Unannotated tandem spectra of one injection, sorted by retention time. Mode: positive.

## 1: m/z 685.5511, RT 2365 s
strong (>30%): 570.6021
medium (5-30%): 667.5060 571.0750 440.3200 429.9370 429.0450 412.4030 358.9460 358.3820 356.1421 354.9940 224.8980 184.0200 109.1460 83.0220 80.9720
weak (<5%): 598.4760 468.2881 360.2940 359.9570 341.3150 148.9840

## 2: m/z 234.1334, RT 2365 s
strong (>30%): 217.1111 173.1481 154.9570 111.0620
medium (5-30%): 216.0011 206.2520 199.0391 149.1041 147.0940 128.9420 122.0980 101.1210 99.0570 88.9891 85.1030 83.9691 83.0590 57.9590 56.9860 54.9440
weak (<5%): 177.9471 117.1231

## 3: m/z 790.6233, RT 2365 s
strong (>30%): 184.0990
medium (5-30%): 731.5660 185.9861 185.0341 86.0740
weak (<5%): 731.2401 649.6730 187.0710 146.8860

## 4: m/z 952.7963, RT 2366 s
strong (>30%): 919.7500 894.9300 766.3110 706.0411 686.6080 655.9620 604.0740 600.4080 529.6670 519.3860 504.2380 481.2120 411.7540 359.9330 327.3900 298.7970 292.0100 284.9320 265.1290 264.2250 224.9810
medium (5-30%): 782.4430

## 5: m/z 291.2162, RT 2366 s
strong (>30%): 197.0770 121.0340 56.9431
medium (5-30%): 273.1660 255.1431 249.1651 231.1110 213.0830 203.2000 179.0301 151.0651 137.1821 133.0331 122.9820 119.1090 109.0480 107.1390 105.0620 95.0200 85.0800 83.0050 58.9270

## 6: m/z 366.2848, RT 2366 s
strong (>30%): 331.1630 157.0570 149.0110 142.0010 123.0750 109.0430 101.0000 88.0690 74.0770 70.9380 69.0470 58.9320
medium (5-30%): 349.1830 324.2440 323.8550 310.2811 135.0380 114.0080 94.9460 85.0281 83.0281 54.9390

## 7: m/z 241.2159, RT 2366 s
strong (>30%): 223.0890 195.1110 185.0331 123.1011 109.0840 105.0221 94.9951 83.1011 81.0810 56.9161 54.9680
medium (5-30%): 213.0710 199.0000 181.0391 167.0310 135.0101 125.1101 121.1630 114.0420 93.0340 84.9730 70.9870

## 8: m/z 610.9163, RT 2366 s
strong (>30%): 356.1010 355.0870
medium (5-30%): 542.7850 514.7451 510.9800 483.8880 468.8070 468.4821 441.9260 426.7570 415.7731 355.7621 313.7800 299.9820 299.0760 285.9510 284.8980 240.1370 239.0430 221.1510 167.0150 73.0470

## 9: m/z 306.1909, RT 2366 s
strong (>30%): 99.0740
medium (5-30%): 288.0760 264.1441 242.2270 227.0850 220.0691 172.8951 163.9080 100.9840 88.1010 73.0491 71.0821 68.9920 56.9311
weak (<5%): 290.7111 289.2130 271.2401 234.0560 232.0310 215.2471 165.9511 164.9691

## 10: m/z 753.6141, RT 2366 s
strong (>30%): 184.0511
medium (5-30%): 186.0060 185.0720
weak (<5%): 570.5780 510.5410 496.5070 86.0650

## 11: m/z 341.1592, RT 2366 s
strong (>30%): 325.0610 99.0400 91.0340 72.9211
medium (5-30%): 109.1011 95.0871 83.0710 81.0820 71.0580 56.9700 54.9390
weak (<5%): 298.8610 221.1940 161.1081 148.9800 123.0890 111.1320 107.1010 102.0701 75.0760 69.0620 66.9761

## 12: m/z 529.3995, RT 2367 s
strong (>30%): 183.9800 104.0640
medium (5-30%): 511.4590 346.2421 102.0561 86.0181
weak (<5%): 452.3150 258.0110 103.0610

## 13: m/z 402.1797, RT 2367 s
strong (>30%): 300.0940 296.0840 239.9451 239.0780 225.9600 224.9680 222.1741 171.1290 98.9861
medium (5-30%): 314.3160 313.8770 298.8930 295.0710 282.0100 228.1360 220.9640 185.0890 167.0020 148.9870 129.0690 99.9161 73.0330

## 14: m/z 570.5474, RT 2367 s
strong (>30%): 272.3191 254.1660 133.1001 123.0780 121.0770 109.0460 97.1160 95.0370 88.9171 85.0820 83.0900 81.0480 71.0520 68.9291 67.0210
medium (5-30%): 184.1331 149.1050 135.1580 102.1250 96.1121 87.0500 72.9501

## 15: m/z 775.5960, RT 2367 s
strong (>30%): 775.5881 716.4661 592.5200 570.5270 510.9410 314.3151 184.0961 146.9001
medium (5-30%): 651.6301 605.9310 578.8870 570.8831 564.8480 552.9860 542.8680 526.8701 514.8041 483.9050 468.9520 426.8751 384.6550 185.1510

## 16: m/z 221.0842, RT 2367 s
strong (>30%): 148.9660
medium (5-30%): 209.1100 177.1941 93.0441 91.0881 75.0510 72.9800 57.0560
weak (<5%): 205.0730 181.0771 165.1250 163.1380 145.1701 139.0590 135.0980 125.0930 109.0640 107.0920 95.1310 92.0661 73.9420 69.0050

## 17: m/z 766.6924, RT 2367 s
strong (>30%): 184.0701
medium (5-30%): 549.4780 493.4651 467.5180
weak (<5%): 707.4971 625.5820 551.4661 521.6140 495.4290 211.1261 135.0610 125.0281 97.0890 81.0550

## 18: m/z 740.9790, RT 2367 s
strong (>30%): 617.9691 535.9271 508.7931 495.4431 467.3370 466.8800 424.8761 185.0280 183.9910
medium (5-30%): 699.1260 608.4490 551.6210 536.3390 523.5380 523.0981 496.0421 494.2280 493.8181 451.8780 425.7020 355.7810 298.7650

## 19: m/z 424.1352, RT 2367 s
strong (>30%): 99.0011
medium (5-30%): 381.8181 370.8971 356.1051 353.9680 352.1490 338.8701 102.1110 88.9980 57.0791
weak (<5%): 395.9100 382.6580 364.3721 362.1820 331.9641 307.3390 220.1101 202.1050 177.0220 159.1450 142.8970 133.0460

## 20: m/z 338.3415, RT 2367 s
strong (>30%): 249.2510 227.2010 213.2300 210.1750 182.0910 165.0570 85.0370 57.0011
medium (5-30%): 267.1530 209.1340 149.0250 128.1210 123.0421 112.0611 100.0520 97.0930 95.0400 71.0450 68.9430 59.0081 58.0250 54.9400

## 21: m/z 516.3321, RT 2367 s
strong (>30%): 102.1330
medium (5-30%): 355.2881 327.1571 118.9940 88.0740 85.1220
weak (<5%): 499.3760 498.2210 481.4160 480.5080 456.2840 415.3290 404.2561 401.4040 384.9710 365.4110 361.8271 308.3051 287.2590 281.1560 238.9570 135.0751

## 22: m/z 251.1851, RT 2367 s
strong (>30%): 235.0680 234.1590 148.9810 59.9700 58.9801
medium (5-30%): 224.0360 209.2100 196.0870 193.1320 192.0310 191.1001 151.0020 149.9240 140.0681 123.0610 121.1230 120.1171 103.0961 96.0781 86.9880 83.0750 56.9690

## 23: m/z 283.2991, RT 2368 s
strong (>30%): 142.0511 88.0471
medium (5-30%): 54.9720
weak (<5%): 56.9890

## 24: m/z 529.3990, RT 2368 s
strong (>30%): 512.5370 369.3490 184.0240 104.0900
medium (5-30%): 495.5150 312.3820 184.9470 126.9851 105.0630 103.0001 102.0301 87.9750 80.9780 60.0210
weak (<5%): 513.1600 457.1530 283.0770 264.2380 143.8770 137.0400 108.9630 66.9141

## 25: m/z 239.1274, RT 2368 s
strong (>30%): 221.1760 105.0250 91.0411 56.9650
medium (5-30%): 197.1810 183.1701 165.1530 154.9560 149.0301 135.1350 133.0830 123.1150 119.0820 97.0810 94.9800 88.9991 84.9750 81.0610 73.0510 71.0320 68.9811 67.0050

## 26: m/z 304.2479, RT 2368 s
strong (>30%): 111.0530 68.9881
medium (5-30%): 287.1900 160.0870 113.0800 109.0550 99.1120 73.9030 56.9991 54.8980
weak (<5%): 286.0030 257.9320 244.2561 215.1140 199.1111 149.0760 143.0251 121.0031 106.9800 104.9420 83.0770 80.9921

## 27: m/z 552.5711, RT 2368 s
strong (>30%): 496.3800 468.8090 426.7080 384.7690
medium (5-30%): 510.9661 440.1750 371.0431 356.7260 300.9660 299.0360 297.1690 241.0701 239.1301 237.3011 225.0131 222.9610 221.2620 220.9450 149.0630 97.1070 83.0560 69.0301

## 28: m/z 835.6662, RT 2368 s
strong (>30%): 652.6171 184.0560
medium (5-30%): 776.6461 185.0660 146.9550 86.0780
weak (<5%): 653.1830 630.5590 554.0840 261.1950

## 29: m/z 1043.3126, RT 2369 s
strong (>30%): 584.9221 553.2010 552.8930 525.7670 510.9890 483.7050 468.8061 426.8020 399.7550 384.6970 356.7110
medium (5-30%): 873.2040 746.5960 698.9080 551.9570 526.0890 514.9200 441.7121 425.9930 400.9930 400.6560 385.1200

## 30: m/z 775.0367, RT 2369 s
strong (>30%): 315.2680 314.2460
medium (5-30%): 714.9951 604.9400 590.9720 578.0801 577.7720 563.9471 551.7300 541.8541 513.8870 510.0570 509.7250 508.9890 482.7630 467.8390 441.7320 440.8181 425.8600 399.7220 383.7600 184.1151

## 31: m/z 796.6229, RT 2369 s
strong (>30%): 184.0990
medium (5-30%): 185.0790
weak (<5%): 738.5181 673.6680 614.6760 599.5931 125.0060 95.0830

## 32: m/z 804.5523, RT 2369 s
strong (>30%): 621.5681
medium (5-30%): 745.5541 599.5630 313.2410 184.1020 146.9520
weak (<5%): 607.5630 551.3930 533.6350 495.4871 489.3990 185.0920 80.9640

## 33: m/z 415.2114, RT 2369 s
strong (>30%): 120.0710 119.0830
medium (5-30%): 345.7981 344.9730 85.0721
weak (<5%): 381.0880 255.1970 202.0710 167.0030 135.0031 123.0621 111.0151 102.0441 100.9620 91.0011 88.0800 74.0251 73.0260 71.0220

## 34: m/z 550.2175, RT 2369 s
strong (>30%): 468.8800 426.8711 384.7810 356.7891
medium (5-30%): 510.9870 355.8830 241.1021 240.0320 239.1041
weak (<5%): 383.7980 383.3560 372.2780 301.9180 241.9550 227.1130 225.9720 225.0531 222.8910 222.0750 221.1370 166.9690 149.0151

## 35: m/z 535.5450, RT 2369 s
strong (>30%): 237.2950 223.1270 219.0731 205.1351 167.1030 153.0780 149.0780 135.0381 125.0891 121.1240 111.0740 109.1240 97.0681 94.9990 85.0940 83.1150 81.0380 70.9211 68.9890
medium (5-30%): 257.2870 255.1081 57.0110

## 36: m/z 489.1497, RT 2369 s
strong (>30%): 123.0480 105.0120
medium (5-30%): 471.2121 454.4640 446.8231 434.6590 433.2821 429.0090 419.0380 411.3170 410.9611 400.7330 393.2050 377.3570 328.2511 321.0440 271.9400 133.1420 128.0160 110.1220 94.9660 73.0410

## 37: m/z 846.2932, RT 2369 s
strong (>30%): 550.4930 549.5140 299.0000 295.0900 286.1670 239.1481 225.2571 224.8870 221.0800 184.0650 149.1060
medium (5-30%): 810.3091 663.6241 601.6871 575.3450 573.3730 572.5331 551.4720 548.5210 369.0720 368.7401 238.7700

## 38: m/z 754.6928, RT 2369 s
strong (>30%): 184.0580
medium (5-30%): 570.6460 496.4870 186.1241 185.0500
weak (<5%): 538.4520 510.5770 509.4510 495.5010 482.4420 86.1060

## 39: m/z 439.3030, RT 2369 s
strong (>30%): 383.1771 327.0710
medium (5-30%): 382.6750 379.3360 95.0680 56.9311
weak (<5%): 397.1920 393.1711 383.8840 344.9620 327.7801 284.3320 240.8260 224.9550 206.0791 132.9920 123.0780 97.0421 89.0020 85.0980 83.0850 67.0650

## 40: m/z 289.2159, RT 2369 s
strong (>30%): 271.1240 229.2540 228.8320 123.0950 121.0490 99.1200 56.9200
medium (5-30%): 218.9660 191.1341 177.2211 163.1151 159.0431 149.1520 135.0911 125.1280 109.1121 107.0130 105.0230 95.0450 84.9470 81.0550 54.9600

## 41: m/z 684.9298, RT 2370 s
strong (>30%): 430.0861 359.9481 359.3151 358.7720 356.0970
medium (5-30%): 621.2411 553.0010 518.8701 510.8130 476.9140 429.0480 355.2890 354.9210 341.1900 340.8360 240.1510 239.0220 226.0390 225.0661 221.1331 148.9930 72.9941

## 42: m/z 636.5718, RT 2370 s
strong (>30%): 603.6390 339.1181
medium (5-30%): 603.2111 582.3370 541.1910 540.7531 526.4221 513.9180 499.0520 487.8451 486.7180 472.8151 460.2350 444.5341 430.4891 415.1150 403.0051 371.4370 369.1831 341.2550 97.0590 67.0560

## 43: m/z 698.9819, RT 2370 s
strong (>30%): 635.0480 556.8570 533.0580 370.0710 300.0050 299.1160 295.9940 295.1350 240.0480 239.0231 224.9030 222.0120 221.1100 148.9770
medium (5-30%): 515.0041 472.7260 369.4510 369.0930 355.0720 313.0320 225.9890 166.9680

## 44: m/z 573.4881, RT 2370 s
strong (>30%): 239.2520 149.0710 135.1150 123.1391 121.1551 109.1301 97.0810 95.0201 83.0800 81.1050 71.0370 66.9601
medium (5-30%): 261.1170 137.1710 133.1001 118.9670 111.1380 107.0870 93.0271 85.0490 79.0330 69.0090

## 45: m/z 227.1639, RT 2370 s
strong (>30%): 82.9970 54.9621
medium (5-30%): 100.0240 72.9510
weak (<5%): 209.1320 122.9810 121.0730 107.0181 97.0600 95.0540 81.0520 69.0340 67.0360 56.9260

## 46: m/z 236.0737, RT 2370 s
strong (>30%): 219.0661 140.9951 95.0190
medium (5-30%): 180.0650 179.1000 105.1011 104.0400 102.1410 77.0831 58.0100 57.0290 55.9630
weak (<5%): 219.7691 218.0190 176.1000 171.0730 148.1090 135.0000 133.0831 124.1170 74.0991 58.9550

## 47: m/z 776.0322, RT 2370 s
strong (>30%): 716.1010 606.0660 591.9611 579.0160 542.8950 514.8911 510.9900 468.8780 426.8250 384.7500
medium (5-30%): 553.0370 551.9940 526.8801 525.9771 515.8541 496.0010 484.8160 483.8481 441.7900 400.7080 399.7190 356.7670

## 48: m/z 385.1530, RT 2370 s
strong (>30%): 300.9830 241.0101 227.0660 226.0571 225.2271 224.9101 223.0750 149.0561 90.9840
medium (5-30%): 369.1710 359.0461 331.4050 298.1850 282.9800 240.0000 239.0800 222.0670 221.1680 167.0350 151.0791 99.0531 73.0500

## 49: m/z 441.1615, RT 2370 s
strong (>30%): 352.1900 99.0471
medium (5-30%): 381.3550 356.8810 315.1130 158.9950 110.9980
weak (<5%): 398.8790 371.0660 354.9240 181.0920 152.9981 135.1470 133.0571 127.0950 108.9931 102.0190 95.0590 83.0240 81.0931 68.9820 56.9040

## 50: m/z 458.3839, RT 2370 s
strong (>30%): 308.2971 181.1030 127.1690
medium (5-30%): 440.3340 402.1960 387.3191 349.2161 315.1360 291.2350 250.0620 217.1130 203.0261 198.9310 153.1340 151.1410 133.1671 108.9800 102.1260 89.0120 88.0470 74.0700 56.9081

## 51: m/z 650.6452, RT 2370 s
strong (>30%): 650.6540 550.9850 508.8840 466.8170 264.2420
medium (5-30%): 632.6810 583.0441 523.9941 481.7780 439.7180 425.1510 424.8150 424.5020 398.9440 398.0770 396.7730 394.3921 383.0760 382.6850 252.3110 183.9660 80.9790

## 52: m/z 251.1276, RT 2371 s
strong (>30%): 58.9911
medium (5-30%): 233.0620 152.8551 148.9850 120.0661 98.9700 95.0600 56.9420
weak (<5%): 226.9170 191.0721 177.0781 166.9380 163.0180 153.1570 137.0790 135.1310 121.0171 117.0710 107.0630 83.0510 80.9360 68.9921

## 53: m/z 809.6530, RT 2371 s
strong (>30%): 184.0800
medium (5-30%): 750.6010 626.5970 185.0270 146.9840 86.0340
weak (<5%): 604.6201 125.0020

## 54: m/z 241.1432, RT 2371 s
strong (>30%): 223.0091 185.1820 109.1370 105.0491 97.0991 83.0620 80.9871 68.9391 57.0520 54.9570
medium (5-30%): 213.1450 171.0820 159.0950 157.0220 135.0960 124.9961 123.0971 114.0050 111.0231 95.1170 93.0771 90.9600

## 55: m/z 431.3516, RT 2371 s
strong (>30%): 413.2681 361.1060 360.7430 360.4001 167.0150 165.1320 151.0681 148.9851 91.0410 72.9611
medium (5-30%): 344.8220 313.2440 221.1491 207.1930 206.8780 177.0530 166.0761 132.9571 119.0501 94.9490 84.9280 70.9390

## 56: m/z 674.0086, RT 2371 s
strong (>30%): 550.0720 522.9690 508.0180 465.9540 424.0100 381.6890
medium (5-30%): 582.0920 536.8440 524.0410 522.1340 518.1430 480.6960 456.0480 438.8720 438.4420 437.7961 422.7520 396.6561 395.8550 382.6790 353.9990 352.6850

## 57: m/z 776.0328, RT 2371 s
strong (>30%): 718.0540 608.0081 580.9520 544.9470 516.7830 512.8881 470.8450 428.7640
medium (5-30%): 594.0650 566.9641 555.0930 528.8210 527.7930 517.9820 497.9900 486.8540 485.8130 469.7380 444.6910 443.7461 428.0490 386.9460

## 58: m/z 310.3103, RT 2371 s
strong (>30%): 101.0780 59.0860 56.9580
medium (5-30%): 293.2960 275.1511 265.1440 250.1600 233.1030 149.0890 137.1610 135.0700 124.9311 123.1181 121.0910 111.0161 109.1350 107.1351 97.0760 95.0210 83.0800 70.9690 59.9571

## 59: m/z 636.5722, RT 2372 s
strong (>30%): 601.5460 554.9470 470.8321 400.7940 369.3351 339.2430 337.3750 264.2590
medium (5-30%): 538.9211 512.9600 511.8770 498.7301 496.8860 485.7720 484.8091 469.8971 443.8331 442.8910 429.0220 412.8860 384.7661 95.1301

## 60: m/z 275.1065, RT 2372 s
strong (>30%): 197.0690 105.0031
medium (5-30%): 257.2760 215.1710 201.0491 187.1290 177.2220 175.0950 173.1640 151.0321 149.0280 137.0540 135.0931 122.9990 111.0320 109.0560 107.0580 94.9921 81.0910 71.0760 68.9620 56.9061

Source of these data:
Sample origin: Homo sapiens
MS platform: Orbitrap Eclipse
Preparation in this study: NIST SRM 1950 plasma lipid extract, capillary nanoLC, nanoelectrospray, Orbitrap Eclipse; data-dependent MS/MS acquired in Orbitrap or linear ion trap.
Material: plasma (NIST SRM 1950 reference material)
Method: MS/MS in quadrupole linear ion trap
Dataset: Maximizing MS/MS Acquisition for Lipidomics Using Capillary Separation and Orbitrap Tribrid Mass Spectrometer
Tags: lipidomics, nanoLC, tribrid instrument
